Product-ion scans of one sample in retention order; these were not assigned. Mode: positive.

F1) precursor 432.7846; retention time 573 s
Product m/z	abundance [%]
104.1037	33
112.9895	44
136.9315	45
162.9446	36
184.0721	100
192.9565	44
210.9689	43
228.9765	37
240.0995	49
285.1725	40
303.1850	43
323.2205	31
337.2036	28
341.2354	31

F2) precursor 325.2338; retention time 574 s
Product m/z	abundance [%]
104.1073	34
112.9911	36
118.9190	35
125.0004	22
131.0013	21
136.9305	100
162.9446	52
167.0450	30
172.9490	28
184.0722	96
192.9575	35
210.9688	58
228.9773	33
323.2256	24

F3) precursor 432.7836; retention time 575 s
Product m/z	abundance [%]
136.9317	53
154.9384	42
158.0379	57
184.0708	100
185.0735	37
192.9531	43
210.9647	57
228.9803	47
282.1619	46
285.1730	63
321.2121	65
323.2282	39
339.2191	73
340.2148	52

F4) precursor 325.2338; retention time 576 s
Product m/z	abundance [%]
104.1064	22
112.9905	37
118.9192	27
132.0027	14
136.9300	100
154.9426	34
162.9428	21
176.9617	17
180.9586	32
184.0738	64
192.9579	50
210.9675	18
271.9758	16
306.2816	22

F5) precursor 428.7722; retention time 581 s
Product m/z	abundance [%]
118.9191	27
136.9304	100
154.9411	39
161.9639	20
172.9503	27
184.0715	26
192.9553	47
210.9674	69
294.3184	23
317.1770	33
321.2089	33
335.1855	45
339.2215	26
426.3522	77

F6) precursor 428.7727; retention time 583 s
Product m/z	abundance [%]
136.9308	100
144.0991	18
154.9394	60
162.9467	22
184.0748	22
192.9557	20
210.9686	31
228.9766	19
311.2171	18
317.1796	37
321.2074	22
335.1893	23
339.2172	38
426.3557	69

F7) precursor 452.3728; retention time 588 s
Product m/z	abundance [%]
95.0852	25
111.1188	12
135.1158	14
144.1011	16
184.0719	35
192.9624	12
281.2994	16
293.1742	12
313.2697	51
314.2779	20
317.1761	27
333.1466	13
359.2465	14
452.3718	100

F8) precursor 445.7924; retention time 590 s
Product m/z	abundance [%]
104.1054	36
112.9888	27
136.9285	58
154.9404	32
162.9425	37
184.0732	100
192.9574	36
210.9637	44
228.9763	38
240.1032	58
282.1604	25
293.1811	41
311.1923	44
323.2245	32

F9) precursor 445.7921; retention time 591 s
Product m/z	abundance [%]
112.9890	44
136.9304	100
154.9415	43
177.1628	36
180.9556	41
184.0729	100
192.9568	62
210.9668	44
228.9753	51
293.1787	64
311.1871	88
312.1869	38
329.2013	37
341.2387	58

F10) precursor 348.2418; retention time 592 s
Product m/z	abundance [%]
112.0276	8
121.0994	6
131.0013	36
135.1179	8
149.0092	12
219.2072	5
223.0495	16
230.1308	7
273.0975	4
293.1776	76
294.1805	20
311.1893	100
312.1934	12
329.1996	31

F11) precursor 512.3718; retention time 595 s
Product m/z	abundance [%]
104.1053	29
112.0272	29
131.0000	37
142.0269	33
155.0093	28
184.0708	25
223.0474	40
230.1351	77
293.1760	70
311.1883	95
341.3021	49
348.2423	100
348.7430	67
367.2116	24

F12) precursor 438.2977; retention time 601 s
Product m/z	abundance [%]
136.9328	18
155.0142	19
183.0391	37
198.2256	15
203.1802	19
266.2850	100
267.2931	18
269.2247	17
284.2907	46
287.1765	15
313.2742	38
317.1803	16
323.2160	14
438.2950	24

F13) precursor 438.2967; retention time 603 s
Product m/z	abundance [%]
145.0981	19
155.0084	23
175.1455	21
183.0380	28
228.9731	18
266.2834	100
267.2907	28
272.9423	19
284.2937	22
313.2698	19
317.1714	21
319.1953	80
335.1911	24
337.2043	62

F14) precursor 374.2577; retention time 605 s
Product m/z	abundance [%]
112.0270	20
112.9890	13
131.0006	86
149.0111	18
197.1190	24
206.1251	7
223.0478	19
243.1434	9
263.2365	11
319.1952	88
320.1967	22
337.2047	100
338.2081	17
355.2154	10

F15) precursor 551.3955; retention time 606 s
Product m/z	abundance [%]
112.0265	23
131.0006	60
149.0125	18
184.0727	58
197.1186	65
206.1236	26
243.1415	44
263.2360	17
319.1948	39
337.2040	57
369.3351	53
374.2571	100
374.7577	51
375.2584	13

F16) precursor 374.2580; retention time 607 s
Product m/z	abundance [%]
95.0845	8
112.0278	17
121.1004	8
131.0009	98
149.0110	32
197.1180	23
206.1247	11
223.0489	13
263.2357	19
319.1940	100
320.1960	23
337.2048	94
338.2058	15
355.2143	9

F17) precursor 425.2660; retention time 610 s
Product m/z	abundance [%]
91.0511	7
100.9924	5
133.0373	6
144.1015	10
147.1107	6
162.1131	6
164.1110	5
203.7613	5
285.2715	7
319.1903	7
335.1681	6
337.2047	7
369.3001	14
425.2661	100

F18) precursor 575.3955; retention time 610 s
Product m/z	abundance [%]
104.1045	12
112.9907	10
131.0002	27
149.0117	16
184.0732	12
206.1216	11
221.1182	100
222.1255	11
319.1925	14
367.1949	14
374.2563	12
398.2550	29
398.7585	23
515.3069	20

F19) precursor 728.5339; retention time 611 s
Product m/z	abundance [%]
131.0014	4
197.1191	16
206.1245	5
243.1429	9
263.2366	3
319.1945	11
337.2056	10
337.2731	3
374.2599	100
374.7604	66
375.2607	16
377.2669	35
378.2692	3
393.2304	3

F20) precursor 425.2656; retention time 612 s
Product m/z	abundance [%]
131.0876	9
137.1304	10
144.1054	17
159.1140	10
161.0316	9
179.1492	9
197.1355	12
228.9438	9
254.0333	12
267.2640	10
339.2461	10
340.2512	10
369.2995	24
425.2638	100

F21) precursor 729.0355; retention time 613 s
Product m/z	abundance [%]
131.0011	4
197.1189	14
206.1243	4
243.1425	8
263.2366	3
319.1944	8
337.2056	8
374.2595	100
374.7604	57
375.2608	15
375.7613	3
377.2667	41
378.2687	5
393.2311	3

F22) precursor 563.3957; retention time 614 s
Product m/z	abundance [%]
131.0007	24
184.0728	22
197.1192	38
209.1188	97
245.2223	25
257.0317	23
263.2358	39
319.1919	31
337.2062	28
343.1932	22
374.2542	37
374.7604	23
386.2560	100
386.7589	35

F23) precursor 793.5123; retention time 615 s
Product m/z	abundance [%]
319.1937	78
320.1979	10
337.2047	100
338.2070	21
355.2156	8
377.2641	18
378.2717	7
393.2304	73
394.2318	17
395.2363	5
439.2375	33
439.3124	7
440.2407	10
523.2356	4

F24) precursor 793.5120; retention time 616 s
Product m/z	abundance [%]
319.1938	89
320.1970	19
337.2052	100
338.2086	24
355.2125	10
377.2672	30
378.2698	7
393.2310	90
394.2334	20
395.2395	5
439.2360	31
439.3185	12
440.2387	10
440.3160	5

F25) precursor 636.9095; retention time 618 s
Product m/z	abundance [%]
184.0721	49
263.2375	73
281.1573	35
319.1915	30
334.1678	33
335.1677	100
337.2094	34
458.7989	94
459.2247	35
459.2993	48
477.2262	64
495.2401	35
506.3611	40
534.2553	28

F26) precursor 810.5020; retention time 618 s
Product m/z	abundance [%]
184.0738	9
263.2353	12
319.1957	59
320.1984	10
337.2044	71
338.2049	17
393.2308	48
394.2358	10
409.1964	8
456.2244	100
457.2286	22
477.2278	15
534.2483	10
564.2615	13

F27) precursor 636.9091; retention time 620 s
Product m/z	abundance [%]
184.0704	40
245.2286	28
263.2380	25
291.1648	43
319.1946	29
335.1658	100
336.1675	34
411.2036	25
458.8001	59
459.2182	49
459.3003	47
477.2270	73
478.2248	32
565.2477	25

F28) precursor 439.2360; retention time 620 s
Product m/z	abundance [%]
131.0004	6
135.1120	6
189.1615	5
235.1619	5
266.2820	13
313.2699	5
319.1941	100
320.1981	24
321.1961	10
337.2046	98
338.2068	17
339.2105	6
343.2186	5
355.2107	6

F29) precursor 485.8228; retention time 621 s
Product m/z	abundance [%]
131.0029	23
197.1180	28
206.1224	23
243.1413	32
263.2345	19
313.2718	63
314.2776	24
319.1931	82
320.2006	24
337.2044	100
338.2051	33
374.2551	74
375.2592	20
377.2806	20

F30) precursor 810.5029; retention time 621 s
Product m/z	abundance [%]
263.2393	21
319.1946	83
320.1994	16
337.2032	84
337.2721	12
338.2061	24
355.2163	15
393.2290	48
394.2296	14
456.2260	100
457.2293	31
477.2249	20
534.2457	20
564.2642	22

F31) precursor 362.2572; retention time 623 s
Product m/z	abundance [%]
95.0861	10
109.0991	12
131.0009	38
135.1204	11
195.1140	11
295.1916	15
313.2040	31
317.1787	100
318.1795	19
319.1942	28
331.2183	16
335.1901	42
337.2019	24
360.3570	16

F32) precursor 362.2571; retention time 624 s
Product m/z	abundance [%]
131.0011	26
197.1178	17
209.1297	15
223.0470	13
250.1715	18
268.3017	14
313.2027	20
317.1782	100
318.1814	22
319.1925	23
335.1891	31
336.1908	14
337.2047	19
341.1747	14

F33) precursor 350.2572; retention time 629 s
Product m/z	abundance [%]
112.0254	18
131.0013	96
149.0110	24
173.1244	14
223.0463	62
231.1404	31
295.1932	100
296.1941	21
313.2028	76
314.2072	26
319.1957	32
331.2148	88
332.2162	21
337.2061	22

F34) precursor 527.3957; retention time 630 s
Product m/z	abundance [%]
98.9826	10
131.0011	15
155.0104	15
173.0208	12
184.0734	20
197.1182	13
231.1419	18
295.1949	12
337.2047	11
341.3039	100
342.3058	30
354.2984	12
362.2563	32
362.7583	14

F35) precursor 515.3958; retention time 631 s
Product m/z	abundance [%]
112.0260	29
131.0005	26
223.0491	46
231.1423	85
295.1940	28
313.2034	37
313.2726	13
331.2135	21
350.2566	100
350.7590	51
351.2607	15
387.2390	43
388.2458	12
405.2529	14

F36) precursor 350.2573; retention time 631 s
Product m/z	abundance [%]
109.0999	13
112.0260	24
131.0002	51
149.0108	33
223.0479	44
231.1427	22
295.1942	88
296.2039	19
313.2037	100
314.2069	21
331.2133	84
332.2253	25
333.2246	12
341.1782	13

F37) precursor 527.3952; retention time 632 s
Product m/z	abundance [%]
131.0001	14
155.0095	15
173.0198	10
184.0725	13
197.1183	9
231.1419	16
319.1938	11
337.2032	11
341.3043	100
342.3065	23
350.2534	9
354.2986	13
362.2568	33
362.7596	15

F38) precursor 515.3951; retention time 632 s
Product m/z	abundance [%]
112.0262	22
131.0027	20
197.1176	15
223.0480	33
231.1419	53
240.1503	12
295.1960	27
313.2048	30
331.2126	16
337.2036	17
350.2557	100
350.7587	35
351.2613	19
387.2408	37

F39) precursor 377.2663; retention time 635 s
Product m/z	abundance [%]
130.9988	6
149.0132	8
293.1768	39
294.1807	6
311.1869	65
312.1889	9
313.2038	7
319.1943	14
320.1932	7
329.1987	22
337.2022	8
338.2039	10
345.2015	7
377.2636	100

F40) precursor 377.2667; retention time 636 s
Product m/z	abundance [%]
105.0670	6
130.9992	4
199.1568	4
209.0883	4
293.1765	54
294.1816	7
311.1873	57
312.1961	5
320.2016	3
329.1979	31
330.1968	4
337.2042	6
338.2051	4
377.2656	100

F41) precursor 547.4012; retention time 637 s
Product m/z	abundance [%]
104.1058	6
184.0742	5
207.9954	6
293.1782	98
294.1814	14
311.1886	100
312.1918	21
313.1970	4
329.1983	44
330.2024	4
341.3064	12
487.2786	10
488.2771	4
545.3964	7

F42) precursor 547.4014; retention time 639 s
Product m/z	abundance [%]
184.0725	5
207.0708	5
293.1775	77
294.1833	17
311.1890	100
312.1934	20
313.1867	8
329.2003	29
330.2004	10
341.3009	12
409.3693	9
461.2616	7
487.2730	7
545.4008	5

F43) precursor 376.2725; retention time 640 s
Product m/z	abundance [%]
112.0268	54
131.0005	74
135.1178	11
149.0103	22
223.0482	47
244.1502	26
311.1903	10
319.1934	20
321.2080	86
322.2127	11
337.2050	24
339.2209	100
340.2252	25
357.2301	27

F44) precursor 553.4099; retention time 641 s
Product m/z	abundance [%]
112.0268	51
131.0007	32
197.1187	16
206.1250	11
223.0480	31
243.1433	13
244.1503	70
321.2102	28
339.2209	36
375.2632	24
375.7657	15
376.2712	100
376.7747	36
377.2752	15

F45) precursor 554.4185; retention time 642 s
Product m/z	abundance [%]
112.0270	69
131.0003	21
197.1181	13
207.1300	14
223.0489	32
244.1492	92
321.2086	31
339.2192	41
357.2292	11
375.2633	24
375.7656	9
376.2727	100
376.7742	42
377.2733	21

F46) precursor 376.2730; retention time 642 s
Product m/z	abundance [%]
112.0262	38
131.0006	66
149.0108	24
197.1185	10
223.0470	44
244.1474	19
265.2510	7
319.1976	13
321.2095	91
322.2121	18
337.2035	13
339.2192	100
340.2232	18
357.2303	20

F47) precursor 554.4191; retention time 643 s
Product m/z	abundance [%]
112.0270	72
131.0015	27
184.0724	11
197.1172	18
207.1315	17
223.0481	43
244.1497	89
321.2095	40
339.2206	50
375.2624	27
375.7675	16
376.2718	100
376.7733	65
377.2726	13

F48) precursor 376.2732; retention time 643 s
Product m/z	abundance [%]
112.0267	63
112.9912	11
121.1002	10
131.0007	74
149.0124	20
223.0479	40
244.1502	21
319.1921	12
321.2099	89
322.2096	24
337.2037	15
339.2204	100
340.2217	27
357.2306	20

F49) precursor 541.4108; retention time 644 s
Product m/z	abundance [%]
112.0263	68
184.0718	39
223.0488	49
231.1437	40
244.1484	64
313.2055	45
321.2101	53
339.2167	58
340.2222	32
363.2649	100
363.7677	55
376.2751	89
376.7722	39
539.3489	65

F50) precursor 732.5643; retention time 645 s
Product m/z	abundance [%]
244.1504	16
321.2101	3
339.2203	5
339.2885	2
375.2647	7
375.7656	3
376.2741	100
376.7753	45
377.2744	12
377.7770	3
378.2698	3
379.2822	79
380.2849	8
395.2460	3

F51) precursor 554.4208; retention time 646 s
Product m/z	abundance [%]
112.0265	16
131.0009	16
207.1311	16
223.0482	16
244.1498	45
321.2100	35
339.2200	50
340.2233	10
357.2301	11
376.2730	100
376.7741	56
377.2751	15
395.2479	9
413.2561	8

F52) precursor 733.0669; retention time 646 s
Product m/z	abundance [%]
244.1506	12
321.2102	4
339.2204	5
375.2649	3
376.2749	96
376.7756	46
377.2754	13
377.7769	2
378.2701	3
379.2831	100
380.2849	12
395.2455	2

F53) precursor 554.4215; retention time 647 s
Product m/z	abundance [%]
112.0268	14
131.0010	29
198.1260	11
207.1314	12
223.0479	19
244.1505	49
321.2095	52
322.2126	11
339.2203	69
340.2237	12
357.2287	14
376.2731	100
376.7743	51
377.2765	12

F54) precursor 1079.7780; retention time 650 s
Product m/z	abundance [%]
367.1953	100
368.1976	24
369.1983	4
385.2062	3
723.4853	12
724.4864	7

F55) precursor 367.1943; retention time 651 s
Product m/z	abundance [%]
97.9650	5
98.9747	5
104.9981	7
105.0693	7
131.0860	8
157.1008	8
159.1176	6
181.0507	5
185.1313	6
209.0470	11
249.0753	6
323.2373	6
329.2448	13
367.1937	100

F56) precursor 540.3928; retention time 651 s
Product m/z	abundance [%]
112.0261	13
131.0018	23
207.1300	17
223.0480	17
244.1497	43
321.2099	40
322.2108	11
339.2201	55
339.2893	10
340.2239	12
357.2292	20
376.2726	100
376.7733	46
377.2752	11

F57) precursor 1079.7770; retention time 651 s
Product m/z	abundance [%]
367.1949	100
368.1977	24
369.1995	3
385.2049	3
723.4846	14
724.4872	5

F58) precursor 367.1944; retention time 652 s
Product m/z	abundance [%]
105.0006	10
105.0714	7
117.0653	7
131.0822	7
137.0286	7
145.1031	9
147.1165	7
197.0497	8
201.1595	8
210.0553	7
228.0622	7
319.1981	10
337.1975	14
367.1942	100

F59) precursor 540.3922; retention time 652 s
Product m/z	abundance [%]
112.0267	17
130.9996	19
207.1311	13
223.0472	22
244.1489	41
321.2079	38
339.2196	55
339.2878	10
340.2222	15
357.2310	11
376.2709	100
376.7754	43
377.2754	13
397.3655	28

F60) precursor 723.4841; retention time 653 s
Product m/z	abundance [%]
236.1581	13
339.2849	11
365.2639	8
367.1930	100
367.2812	10
368.1961	29
368.2835	35
368.7858	14
369.2827	12
376.2726	15
376.7739	14
377.7740	7
379.2779	28
397.2781	15

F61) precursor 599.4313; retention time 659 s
Product m/z	abundance [%]
104.1061	22
146.9815	9
319.1943	42
320.1948	9
337.2036	48
338.2063	12
339.2127	2
341.3007	2
355.2137	7
397.3677	14
398.3699	3
499.3107	2
543.3405	100
544.3417	21

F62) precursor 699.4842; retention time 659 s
Product m/z	abundance [%]
339.2856	19
340.2899	17
343.1933	100
344.1970	32
349.2125	5
361.2023	27
362.2091	5
367.1917	13
368.1976	14
373.2122	6
379.2774	28
380.2840	22
419.2785	5
421.3090	8

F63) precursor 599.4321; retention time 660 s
Product m/z	abundance [%]
104.1057	24
146.9804	14
155.0099	2
319.1932	39
320.1947	13
337.2033	46
338.2050	11
339.2139	3
341.3014	6
355.2147	4
397.3659	12
499.3154	3
543.3396	100
544.3430	14

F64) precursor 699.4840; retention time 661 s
Product m/z	abundance [%]
339.2247	7
339.2866	12
340.2870	8
343.1925	100
344.1964	27
345.1992	8
349.2031	7
361.2039	18
367.1945	13
368.1936	13
373.2094	13
379.2798	16
380.2839	17
421.2979	8

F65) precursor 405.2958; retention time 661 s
Product m/z	abundance [%]
99.0773	7
130.0776	7
148.0801	7
190.1604	7
200.0456	7
265.0623	8
319.1930	75
320.2012	27
337.2029	100
338.2043	30
355.2163	20
371.2522	8
372.2539	11
405.2965	51

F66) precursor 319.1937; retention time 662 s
Product m/z	abundance [%]
97.0988	9
109.1037	9
110.9713	26
112.8436	9
113.0340	9
119.0849	13
133.0980	12
137.0977	11
137.1326	8
139.0316	8
183.0701	9
235.1036	8
280.1454	9
319.1936	100

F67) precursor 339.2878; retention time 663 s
Product m/z	abundance [%]
130.9975	10
135.1153	15
158.0012	10
176.9827	11
184.9827	18
185.0093	12
190.9992	10
198.9955	15
319.1919	91
319.2324	14
320.1995	27
321.2040	10
337.2062	100
339.2877	21

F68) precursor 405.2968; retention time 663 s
Product m/z	abundance [%]
123.1118	7
147.1154	7
173.1400	7
224.1090	7
264.0717	7
316.2687	8
319.1929	100
320.1938	14
337.2058	67
338.2052	20
355.2119	7
367.1929	8
371.2527	11
405.2964	31

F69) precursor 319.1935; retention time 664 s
Product m/z	abundance [%]
97.9672	12
107.0879	8
119.0812	8
128.9904	8
137.0278	8
147.1143	13
151.0398	8
161.1311	14
209.0814	8
221.0815	11
239.1050	10
281.1505	8
297.1291	8
319.1927	100

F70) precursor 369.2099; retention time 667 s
Product m/z	abundance [%]
91.0569	11
107.0834	9
122.1048	10
149.1341	9
209.0873	11
212.0753	9
233.0856	11
239.0959	10
291.1205	9
321.2031	11
321.2093	12
339.2289	9
367.1989	19
369.2090	100

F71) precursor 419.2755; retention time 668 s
Product m/z	abundance [%]
104.1062	14
137.1374	13
141.0667	14
154.9366	14
155.0145	21
161.1337	12
255.2074	20
274.2325	14
287.1658	14
314.2899	14
337.2729	27
344.2348	17
371.2256	32
419.2754	100

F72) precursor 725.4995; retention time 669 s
Product m/z	abundance [%]
343.1870	7
365.3009	5
366.3045	9
367.1924	71
367.2882	7
368.1970	12
369.2078	100
369.2837	6
370.2155	21
373.2095	12
375.2245	6
379.2768	10
380.2856	7
387.2227	5

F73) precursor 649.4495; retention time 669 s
Product m/z	abundance [%]
184.0710	10
322.6999	5
331.7072	7
343.1942	20
344.1920	10
353.2315	5
361.2038	5
367.1932	52
368.1981	15
369.2093	100
370.2132	34
371.2109	6
387.2121	6
629.4504	4

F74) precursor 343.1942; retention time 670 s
Product m/z	abundance [%]
95.0843	20
111.9828	30
137.0232	25
147.1127	27
186.0547	26
199.0620	22
303.2161	30
319.1935	99
320.1982	28
321.2254	42
337.2041	93
338.2093	23
341.1964	31
343.1941	100

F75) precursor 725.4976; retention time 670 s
Product m/z	abundance [%]
244.1523	11
343.1895	9
365.3027	11
366.3007	26
367.1952	92
367.3042	10
368.1974	17
369.2092	100
370.2097	38
373.2078	25
379.2822	25
380.2762	22
387.2189	14
396.2686	20

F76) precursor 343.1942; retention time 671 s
Product m/z	abundance [%]
109.1014	17
133.0303	24
153.0219	17
183.1727	25
223.0974	16
227.0986	15
233.0809	20
313.2041	23
319.1936	100
320.1891	32
321.2330	17
337.2024	89
338.2064	21
343.1943	63

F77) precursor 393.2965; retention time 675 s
Product m/z	abundance [%]
130.9989	15
143.0021	16
152.9923	17
158.9938	24
173.0097	22
174.9908	24
181.0493	19
185.0116	26
189.0051	24
199.0300	20
345.2090	100
346.2092	21
363.2185	44
393.2945	85

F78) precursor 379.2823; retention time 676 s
Product m/z	abundance [%]
123.0433	3
223.0542	3
295.1941	15
296.1951	5
297.2273	5
313.2031	37
314.2076	4
315.2382	4
321.2110	3
331.2141	25
332.2123	4
349.2261	3
377.2639	10
379.2798	100

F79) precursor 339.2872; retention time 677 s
Product m/z	abundance [%]
109.0977	8
121.0306	8
176.9853	10
257.2510	14
275.2588	8
295.1940	100
296.1962	30
299.1880	8
313.2029	96
314.2078	39
331.2143	69
332.2193	16
337.2091	16
337.2726	7

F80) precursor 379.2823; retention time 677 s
Product m/z	abundance [%]
121.1061	3
157.0969	3
185.0223	5
295.1934	29
296.1968	6
313.2045	39
314.2082	4
319.1848	4
331.2150	25
332.2177	6
333.2507	5
361.2446	3
377.2647	16
379.2803	100

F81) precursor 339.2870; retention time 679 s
Product m/z	abundance [%]
109.1024	9
165.0888	10
169.0020	11
172.9849	15
258.2505	10
279.2165	10
295.1937	76
296.1958	14
313.2037	100
314.2076	16
319.1928	9
331.2141	68
332.2179	17
339.2840	9

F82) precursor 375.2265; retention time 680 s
Product m/z	abundance [%]
132.0898	13
167.0097	16
177.1647	12
179.0372	12
190.0371	12
295.1941	100
313.2047	52
314.2071	15
321.2054	23
331.2161	58
332.2266	17
339.2198	21
373.2168	15
375.2259	32

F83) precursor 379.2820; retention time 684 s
Product m/z	abundance [%]
131.0017	21
143.0809	12
295.1929	82
296.1997	18
313.2043	100
315.1977	11
331.2171	86
332.2200	12
333.2510	14
339.2234	15
341.2248	12
359.2454	15
377.2670	21
379.2797	63

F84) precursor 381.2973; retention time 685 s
Product m/z	abundance [%]
95.0928	14
145.0980	16
197.1299	13
295.1935	72
313.2030	100
314.2065	38
331.2135	66
332.2191	22
341.2308	17
343.1968	17
359.2531	14
360.2413	39
379.2809	38
381.2974	91

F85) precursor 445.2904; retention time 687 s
Product m/z	abundance [%]
191.1802	11
302.2076	10
321.2071	16
323.2135	15
331.2092	9
336.2666	11
337.2078	11
339.2210	20
341.2252	10
357.2321	17
377.2592	11
379.2856	11
443.3296	12
445.2898	100

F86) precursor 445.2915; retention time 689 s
Product m/z	abundance [%]
145.0883	5
165.0940	6
284.2327	5
301.2076	5
319.1933	5
321.2076	12
322.2176	8
335.2589	12
339.2167	24
340.2179	13
341.2273	6
357.2311	9
379.2837	7
445.2919	100

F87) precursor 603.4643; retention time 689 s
Product m/z	abundance [%]
104.1061	4
184.0730	6
319.1935	6
321.2093	78
322.2134	15
325.2100	4
337.2054	9
339.2207	100
340.2236	21
341.3089	3
357.2312	25
358.2337	6
543.3416	13
544.3374	4

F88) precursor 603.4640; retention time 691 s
Product m/z	abundance [%]
184.0731	5
319.1927	2
321.2091	70
322.2127	15
323.2135	3
337.2048	3
339.2204	100
340.2232	21
341.2261	3
357.2313	21
358.2333	4
543.3398	6
544.3503	2

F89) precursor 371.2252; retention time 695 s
Product m/z	abundance [%]
110.9732	8
113.1440	8
147.1227	14
149.1385	8
173.0458	10
237.0578	7
247.0431	7
295.1633	7
315.1762	8
325.2098	9
325.3372	7
341.2328	8
353.9811	7
371.2241	100

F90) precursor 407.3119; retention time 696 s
Product m/z	abundance [%]
215.1038	5
321.2100	74
322.2121	13
323.2081	7
327.2229	4
339.2188	100
340.2222	34
341.2317	6
357.2299	24
358.2329	4
360.3347	5
363.2553	6
376.3332	6
407.3107	49

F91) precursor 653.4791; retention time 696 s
Product m/z	abundance [%]
369.2116	3
371.2250	100
372.2270	27
373.2284	6
389.2356	21
390.2406	5

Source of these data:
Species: Mus musculus
Acquired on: maXis
Preparation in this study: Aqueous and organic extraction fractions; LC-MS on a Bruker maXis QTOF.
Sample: extract: aqueous
Data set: Mouse dataset
